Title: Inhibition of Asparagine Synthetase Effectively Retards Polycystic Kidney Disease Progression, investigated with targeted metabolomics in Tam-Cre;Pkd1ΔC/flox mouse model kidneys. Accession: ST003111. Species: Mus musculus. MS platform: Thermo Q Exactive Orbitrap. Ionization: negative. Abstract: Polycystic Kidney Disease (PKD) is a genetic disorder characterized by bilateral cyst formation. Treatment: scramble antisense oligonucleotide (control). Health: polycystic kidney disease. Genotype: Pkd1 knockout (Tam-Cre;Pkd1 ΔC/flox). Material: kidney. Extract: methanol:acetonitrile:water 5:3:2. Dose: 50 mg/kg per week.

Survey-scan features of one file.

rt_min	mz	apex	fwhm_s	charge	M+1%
0.58	318.060	1.2e5	2	-	-
0.58	284.912	9.7e4	3	-	-
0.58	230.991	9.1e4	2	-	-
0.58	319.044	8.8e4	3	-	-
0.58	397.919	5.6e4	1	-	-
0.59	333.059	3.5e5	3	-	-
0.59	289.033	3.2e5	3	-	-
0.59	322.045	2.7e5	4	-	-
0.59	343.020	2.7e5	2	-	-
0.59	314.905	2.2e5	2	-	-
0.59	232.976	1.5e5	3	-	-
0.59	209.012	1.3e5	4	-	-
0.59	326.989	1.2e5	2	-	-
0.59	495.042	1.0e5	1	-	-
0.59	580.079	9.6e4	1	-	-
0.59	410.099	9.6e4	2	-	-
0.59	287.841	8.7e4	2	-	-
0.59	80.002	6.8e4	3	-	-
0.59	216.981	6.8e5	2	-	-
0.59	305.045	4.9e5	1	-	-
0.59	208.962	2.9e5	2	-	-
0.59	309.046	2.1e5	2	-	-
0.59	243.028	2.0e5	3	-	-
0.59	103.004	2.0e5	4	-	-
0.59	145.051	2.0e5	4	-	-
0.59	216.928	1.9e5	3	-	-
0.59	253.050	1.8e5	3	-	-
0.59	523.058	1.8e5	2	-	-
0.59	640.140	1.5e5	2	-	-
0.59	420.022	1.3e5	2	-	-
0.59	223.927	1.3e5	2	-	-
0.59	239.034	1.2e5	2	-	-
0.59	348.087	1.2e5	2	-	-
0.59	204.034	1.0e5	2	-	-
0.59	357.083	9.7e4	3	-	-
0.59	189.864	9.6e4	2	-	-
0.59	363.982	8.9e4	2	-	-
0.59	205.035	8.7e4	4	-	-
0.59	683.054	7.6e4	1	-	-
0.60	421.006	7.0e5	2	-	-
0.60	230.007	6.3e5	2	-	-
0.60	523.077	5.5e5	2	-	-
0.60	454.076	5.2e5	2	1	19
0.60	196.895	4.5e5	3	-	-
0.60	279.567	3.5e5	2	-	-
0.60	309.087	2.8e5	3	-	-
0.60	274.105	2.5e5	2	-	-
0.60	366.960	2.4e5	1	-	-
0.60	164.839	1.9e5	1	-	-
0.60	371.015	1.9e5	1	-	-
0.60	266.005	1.9e5	3	-	-
0.60	241.012	1.6e5	3	-	-
0.60	412.882	1.5e5	1	-	-
0.60	533.106	1.4e5	2	-	-
0.60	390.900	1.3e5	2	-	-
0.60	196.951	1.2e5	1	-	-
0.60	233.007	1.1e5	1	-	-
0.60	407.064	1.1e5	1	-	-
0.60	583.072	9.3e4	1	-	-
0.60	189.052	6.8e4	1	-	-
0.60	102.056	7.2e5	2	-	-
0.60	378.013	3.9e5	1	-	-
0.60	475.990	3.2e5	2	-	-
0.60	585.077	2.8e5	2	-	-
0.60	396.115	2.7e5	2	-	-
0.60	188.866	2.0e5	2	-	-
0.60	258.038	1.7e5	2	-	-
0.60	158.925	1.7e5	2	-	-
0.60	525.074	1.6e5	2	-	-
0.60	304.044	1.4e5	2	-	-
0.60	286.843	1.3e5	2	-	-
0.60	224.843	1.2e5	2	-	-
0.60	287.125	8.8e4	2	-	-
0.60	289.115	6.5e4	2	-	-
0.61	560.140	5.3e5	2	-	-
0.61	384.037	2.8e5	2	-	-
0.61	98.974	2.7e5	2	-	-
0.61	382.100	1.8e5	1	-	-
0.61	261.109	1.6e5	3	-	-
0.61	625.690	1.4e5	2	-	-
0.61	162.041	1.3e5	2	-	-
0.61	360.070	1.2e5	1	-	-
0.61	84.009	1.2e5	3	-	-
0.61	299.100	1.1e5	1	-	-
0.61	178.940	8.2e4	2	-	-
0.61	308.099	6.3e5	2	-	-
0.61	178.894	5.6e5	1	-	-
0.61	162.842	4.9e5	2	-	-
0.61	103.015	4.5e5	2	-	-
0.61	105.019	4.4e5	2	-	-
0.61	142.999	4.1e5	2	-	-
0.61	460.028	3.3e5	2	-	-
0.61	210.983	3.3e5	2	-	-
0.61	80.975	3.2e5	2	-	-
0.61	131.035	3.0e5	3	-	-
0.61	572.080	2.9e5	1	-	-
0.61	154.928	2.3e5	2	-	-
0.61	212.999	2.2e5	2	-	-
0.61	502.031	2.2e5	1	-	-
0.61	209.030	2.2e5	2	-	-
